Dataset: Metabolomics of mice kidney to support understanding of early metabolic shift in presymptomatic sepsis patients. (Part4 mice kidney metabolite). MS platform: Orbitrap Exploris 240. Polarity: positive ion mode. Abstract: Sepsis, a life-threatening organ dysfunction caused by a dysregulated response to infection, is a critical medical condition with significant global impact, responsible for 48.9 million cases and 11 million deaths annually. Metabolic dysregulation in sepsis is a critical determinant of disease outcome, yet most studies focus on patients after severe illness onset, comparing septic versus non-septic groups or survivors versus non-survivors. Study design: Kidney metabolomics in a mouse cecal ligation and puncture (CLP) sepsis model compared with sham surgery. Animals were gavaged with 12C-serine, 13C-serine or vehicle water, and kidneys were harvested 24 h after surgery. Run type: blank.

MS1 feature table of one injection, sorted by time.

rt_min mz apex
12.22 268.227 6.6e4
12.22 528.768 6.6e4
12.22 185.154 6.0e4
12.22 121.954 5.4e4
12.23 267.230 9.0e4
12.23 538.539 7.0e4
12.23 455.288 6.9e4
12.23 601.375 6.0e4
12.23 684.204 6.0e4
12.24 297.279 1.8e5
12.25 686.505 1.2e5
12.25 96.044 7.6e4
12.25 313.178 6.4e4
12.26 337.272 1.1e5
12.26 543.842 8.4e4
12.26 804.490 6.1e4
12.28 249.206 8.2e4
12.28 143.070 7.9e4
12.28 215.126 6.5e4
12.29 570.458 2.7e5
12.29 513.416 8.3e4
12.29 103.075 7.7e4
12.29 187.133 6.1e4
12.29 150.112 5.9e4
12.29 195.101 5.5e4
12.29 241.180 5.3e4
12.29 175.096 5.3e4
12.29 190.988 5.2e4
12.30 642.479 1.9e5
12.30 199.133 6.8e4
12.31 526.432 3.1e5
12.31 174.962 6.9e4
12.31 521.829 6.6e4
12.31 119.085 5.6e4
12.32 479.371 3.4e5
12.32 474.416 9.5e4
12.32 246.243 7.3e4
12.32 114.055 5.7e4
12.33 287.258 7.2e4
12.33 469.799 6.2e4
12.33 760.463 5.5e4
12.34 469.329 6.8e4
12.34 230.183 6.6e4
12.34 551.345 5.9e4
12.34 595.372 5.8e4
12.34 291.195 5.6e4
12.35 557.348 1.0e5
12.35 422.348 9.8e4
12.35 347.126 8.0e4
12.35 600.698 7.0e4
12.35 207.174 6.7e4
12.35 446.802 5.8e4
12.36 482.405 3.1e5
12.36 213.185 6.1e4
12.36 144.102 5.5e4
12.37 225.110 7.0e4
12.37 517.779 6.5e4
12.38 477.301 9.7e4
12.38 73.969 5.6e4
12.38 163.112 4.9e4
12.38 294.866 4.6e4
12.40 598.453 2.5e5
12.40 385.379 1.6e5
12.40 89.964 5.8e4
12.40 177.956 5.5e4
12.40 67.054 5.5e4
12.41 438.379 2.8e5
12.41 354.270 1.5e5
12.41 150.112 8.2e4
12.41 369.240 7.6e4
12.41 306.300 6.8e4
12.41 135.102 6.6e4
12.41 365.303 6.6e4
12.41 336.326 5.0e4
12.42 289.274 3.2e5
12.42 309.240 1.1e5
12.42 154.123 7.9e4
12.42 237.221 6.0e4
12.42 313.310 5.4e4
12.43 670.233 7.1e4
12.43 469.296 6.8e4
12.43 538.539 6.6e4
12.43 213.185 6.5e4
12.43 481.891 6.1e4
12.43 555.353 5.9e4
12.44 439.379 2.4e5
12.44 394.353 2.1e5
12.44 350.327 1.9e5
12.44 153.127 7.3e4
12.44 632.277 6.1e4
12.44 319.284 5.7e4
12.44 239.126 5.6e4
12.44 121.954 5.5e4
12.44 133.960 5.0e4
12.45 333.300 2.3e5
12.45 554.429 2.2e5
12.45 377.326 1.6e5
12.45 480.374 1.1e5
12.45 258.215 8.4e4
12.45 397.272 7.2e4
12.45 207.159 6.9e4
12.45 495.345 6.4e4
12.45 332.289 6.2e4
12.45 157.084 6.1e4
12.46 427.303 1.9e5
12.46 98.079 8.4e4
12.46 135.117 7.3e4
12.46 305.248 7.0e4
12.46 136.990 6.5e4
12.46 440.869 6.5e4
12.47 631.393 7.2e4
12.47 220.935 7.0e4
12.47 193.970 5.7e4
12.48 348.275 2.4e5
12.48 237.185 6.3e4
12.48 135.080 6.0e4
12.49 129.048 6.7e4
12.49 253.946 6.5e4
12.49 142.086 5.6e4
12.50 246.862 9.0e4
12.50 369.384 8.2e4
12.50 267.268 6.9e4
12.50 143.107 6.6e4
12.50 579.863 6.5e4
12.50 380.337 6.5e4
12.50 440.382 6.5e4
12.50 187.133 5.8e4
12.50 106.086 5.7e4
12.52 103.075 7.6e4
12.52 230.890 5.8e4
12.53 510.400 2.3e5
12.53 97.101 6.1e4
12.53 215.126 6.1e4
12.53 73.062 5.5e4
12.54 297.083 7.2e4
12.54 556.442 6.0e4
12.54 67.054 5.3e4
12.55 359.243 6.6e4
12.55 393.298 6.3e4
12.55 528.768 6.0e4
12.55 155.047 5.9e4
12.55 469.296 5.9e4
12.55 278.246 5.3e4
12.56 760.582 1.0e5
12.56 735.574 6.7e4
12.56 225.185 5.5e4
12.57 422.311 6.5e4
12.57 206.988 6.0e4
12.57 532.711 5.9e4
12.58 200.165 7.1e4
12.58 127.075 6.9e4
12.58 511.328 5.5e4
12.58 207.159 5.1e4
12.59 199.133 6.9e4
12.59 804.489 6.8e4
12.59 172.170 6.0e4
12.59 89.964 5.8e4
12.59 184.133 5.8e4
12.59 114.055 5.7e4
12.59 211.094 5.4e4
12.60 471.796 1.3e5
12.60 716.552 1.2e5
12.60 470.812 1.2e5
12.60 402.358 5.5e4
12.61 291.195 7.3e4
12.61 187.133 6.7e4
12.61 130.123 5.7e4
12.62 193.122 7.8e4
12.62 282.204 6.6e4
12.62 135.969 6.3e4
12.64 467.301 6.8e4
12.64 491.309 6.5e4
12.64 185.154 5.9e4
12.65 88.021 6.8e4
12.65 670.234 6.2e4
12.65 193.159 5.9e4
12.65 489.315 5.8e4
12.66 672.526 2.2e5
12.66 209.190 8.8e4
12.66 109.065 7.1e4
12.66 336.326 5.7e4
12.66 632.277 5.0e4
12.67 502.840 6.5e4
12.67 608.385 4.8e4
12.68 300.290 6.2e4
12.69 135.102 6.7e4
12.69 352.160 5.1e4
12.70 528.768 7.3e4
12.70 469.296 6.9e4
12.70 347.126 6.7e4
12.70 313.178 6.5e4
12.70 153.127 6.1e4
12.71 628.500 2.7e5
12.71 213.185 6.8e4
12.71 168.102 6.4e4
12.71 211.094 5.8e4
12.72 601.374 7.1e4
12.72 257.247 5.4e4
12.73 546.489 8.6e4
12.73 565.855 7.9e4
